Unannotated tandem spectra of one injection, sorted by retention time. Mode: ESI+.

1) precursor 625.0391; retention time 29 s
abundant, over 30%: 622.0289 | less abundant, 10 to 30%: 540.0056; 623.0319 | low abundance, up to 10%: 331.9532; 351.9607; 393.9710; 413.9763; 415.9720; 455.9876; 475.9939; 477.9887; 541.0089; 558.0172

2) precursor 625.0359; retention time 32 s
abundant, over 30%: 622.0290 | less abundant, 10 to 30%: 540.0058; 623.0320 | low abundance, up to 10%: 331.9534; 351.9581; 393.9703; 413.9773; 415.9727; 455.9872; 475.9925; 477.9897; 541.0092; 558.0167

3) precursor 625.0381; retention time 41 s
abundant, over 30%: 622.0291 | less abundant, 10 to 30%: 540.0053; 623.0316 | low abundance, up to 10%: 331.9529; 351.9596; 393.9694; 413.9774; 415.9723; 455.9873; 475.9930; 477.9891; 541.0067; 558.0165

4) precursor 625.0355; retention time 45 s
abundant, over 30%: 622.0289 | less abundant, 10 to 30%: 540.0057; 623.0315 | low abundance, up to 10%: 331.9537; 393.9698; 413.9772; 415.9719; 455.9870; 475.9937; 477.9897; 541.0092; 558.0167

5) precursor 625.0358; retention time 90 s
abundant, over 30%: 622.0291 | less abundant, 10 to 30%: 540.0057; 623.0322 | low abundance, up to 10%: 331.9538; 351.9597; 393.9707; 413.9763; 415.9726; 455.9870; 475.9937; 477.9891; 541.0084; 558.0168

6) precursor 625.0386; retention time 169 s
abundant, over 30%: 622.0289 | less abundant, 10 to 30%: 540.0062; 623.0322 | low abundance, up to 10%: 331.9525; 393.9689; 413.9757; 415.9728; 455.9883; 475.9928; 477.9888; 541.0093; 558.0168

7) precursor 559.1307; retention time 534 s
abundant, over 30%: 559.1314 | low abundance, up to 10%: 559.4155; 559.5241

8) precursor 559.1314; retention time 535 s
abundant, over 30%: 559.1310 | low abundance, up to 10%: 559.4111

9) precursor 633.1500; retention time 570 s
abundant, over 30%: 633.1490

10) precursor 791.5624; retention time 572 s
abundant, over 30%: 184.0728; 605.5525 | less abundant, 10 to 30%: 606.5546 | low abundance, up to 10%: 97.0999; 109.1003; 124.9998; 185.0741; 265.2537; 267.2642; 339.2910; 341.3072; 352.2879; 354.3068; 603.5389; 604.5418; 607.5618; 788.6102; 789.6865

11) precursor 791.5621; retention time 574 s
abundant, over 30%: 184.0724; 605.5504 | less abundant, 10 to 30%: 606.5545 | low abundance, up to 10%: 95.0856; 125.0016; 185.0769; 186.0756; 265.2535; 267.2666; 339.2912; 341.3047; 352.2868; 354.3046; 603.5337; 604.5388; 607.5555; 788.6109; 789.6870

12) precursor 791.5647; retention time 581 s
abundant, over 30%: 184.0725; 605.5535 | less abundant, 10 to 30%: 185.0764; 606.5580 | low abundance, up to 10%: 124.9996; 186.0803; 265.2526; 267.2671; 339.2950; 341.3047; 352.2849; 603.5319; 604.5361; 607.5548; 612.5764; 736.5629; 788.6297; 789.6227

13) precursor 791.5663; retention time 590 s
abundant, over 30%: 184.0726; 605.5505 | less abundant, 10 to 30%: 606.5550 | low abundance, up to 10%: 86.0986; 124.9958; 185.0757; 265.2532; 341.2983; 352.2820; 603.5332; 604.5410; 607.5578; 612.5670; 788.6255; 788.6703

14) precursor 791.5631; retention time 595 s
abundant, over 30%: 184.0727; 605.5513 | less abundant, 10 to 30%: 606.5533 | low abundance, up to 10%: 95.0852; 125.0007; 168.0372; 185.0745; 339.2928; 341.3050; 352.2807; 603.5356; 604.5424; 607.5608; 788.6120

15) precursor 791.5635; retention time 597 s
abundant, over 30%: 184.0731; 605.5497 | less abundant, 10 to 30%: 185.0750; 606.5537 | low abundance, up to 10%: 125.0007; 267.2673; 339.2876; 341.2995; 352.2853; 603.5328; 604.5435; 607.5609; 736.5691; 788.6118; 788.6772; 789.6877

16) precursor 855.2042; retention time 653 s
abundant, over 30%: 855.2073 | low abundance, up to 10%: 299.0612; 355.0700; 357.0719

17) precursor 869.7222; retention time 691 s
abundant, over 30%: 869.7234 | less abundant, 10 to 30%: 801.6884 | low abundance, up to 10%: 293.2068; 319.2277; 321.2356; 587.4586; 589.4837

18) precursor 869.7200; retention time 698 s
abundant, over 30%: 869.7219 | less abundant, 10 to 30%: 319.2251 | low abundance, up to 10%: 321.2386; 801.6895

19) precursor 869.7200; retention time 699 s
abundant, over 30%: 869.7217 | less abundant, 10 to 30%: 801.6975 | low abundance, up to 10%: 319.2173; 321.2397; 587.4578; 613.4752; 615.4903; 802.7002

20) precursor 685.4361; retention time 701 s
abundant, over 30%: 685.4370 | low abundance, up to 10%: 295.8985

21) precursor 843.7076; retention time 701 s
abundant, over 30%: 843.7073 | less abundant, 10 to 30%: 321.2381 | low abundance, up to 10%: 587.4606; 841.6979

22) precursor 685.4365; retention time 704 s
abundant, over 30%: 685.4366

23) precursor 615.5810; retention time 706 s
abundant, over 30%: 615.5804 | low abundance, up to 10%: 613.5518

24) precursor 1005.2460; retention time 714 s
abundant, over 30%: 1003.2461; 1005.2468 | less abundant, 10 to 30%: 855.7498 | low abundance, up to 10%: 357.0735; 853.7268; 856.7410; 881.7602

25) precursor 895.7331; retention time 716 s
abundant, over 30%: 827.7134; 895.7352 | less abundant, 10 to 30%: 828.7170 | low abundance, up to 10%: 319.2203; 613.4841; 639.4941; 829.7225

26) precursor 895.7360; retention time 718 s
abundant, over 30%: 827.7076; 895.7383 | less abundant, 10 to 30%: 319.2221; 828.7198 | low abundance, up to 10%: 321.2419; 613.4811; 639.4980; 829.7162

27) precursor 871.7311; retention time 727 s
abundant, over 30%: 869.7208; 871.7356 | less abundant, 10 to 30%: 801.6953; 802.6916 | low abundance, up to 10%: 293.2059; 319.2222; 321.2438; 587.4647; 588.4653; 589.4786; 613.4738; 643.5435

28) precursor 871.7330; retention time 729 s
abundant, over 30%: 869.7227; 871.7356 | less abundant, 10 to 30%: 801.6980; 802.7036 | low abundance, up to 10%: 294.2124; 321.2412; 589.4968

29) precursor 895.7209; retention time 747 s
abundant, over 30%: 827.7108; 828.7115 | less abundant, 10 to 30%: 319.2262; 829.7280 | low abundance, up to 10%: 321.2382; 613.4720; 639.4945; 745.6343; 746.6277

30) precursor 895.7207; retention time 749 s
abundant, over 30%: 827.7133; 828.7207 | less abundant, 10 to 30%: 319.2276; 745.6297; 829.7187 | low abundance, up to 10%: 321.2375; 615.4997

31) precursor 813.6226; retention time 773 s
abundant, over 30%: 745.6318; 746.6334 | less abundant, 10 to 30%: 489.3906; 747.6438 | low abundance, up to 10%: 467.4119

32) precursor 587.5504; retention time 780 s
abundant, over 30%: 587.5497

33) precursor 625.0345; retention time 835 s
abundant, over 30%: 622.0289 | less abundant, 10 to 30%: 540.0056; 623.0315 | low abundance, up to 10%: 331.9546; 393.9699; 413.9752; 415.9724; 455.9865; 475.9928; 477.9886; 541.0081; 558.0151

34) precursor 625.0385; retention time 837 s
abundant, over 30%: 622.0289 | less abundant, 10 to 30%: 540.0062; 623.0314 | low abundance, up to 10%: 331.9535; 351.9592; 393.9707; 413.9776; 415.9733; 455.9879; 475.9923; 477.9894; 541.0090; 558.0156

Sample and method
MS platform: maXis
Method: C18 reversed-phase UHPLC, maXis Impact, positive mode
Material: standard mix
Run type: standard
Dataset: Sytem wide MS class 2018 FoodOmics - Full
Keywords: GFOP, MS course project, food, beverage, tomato, tea
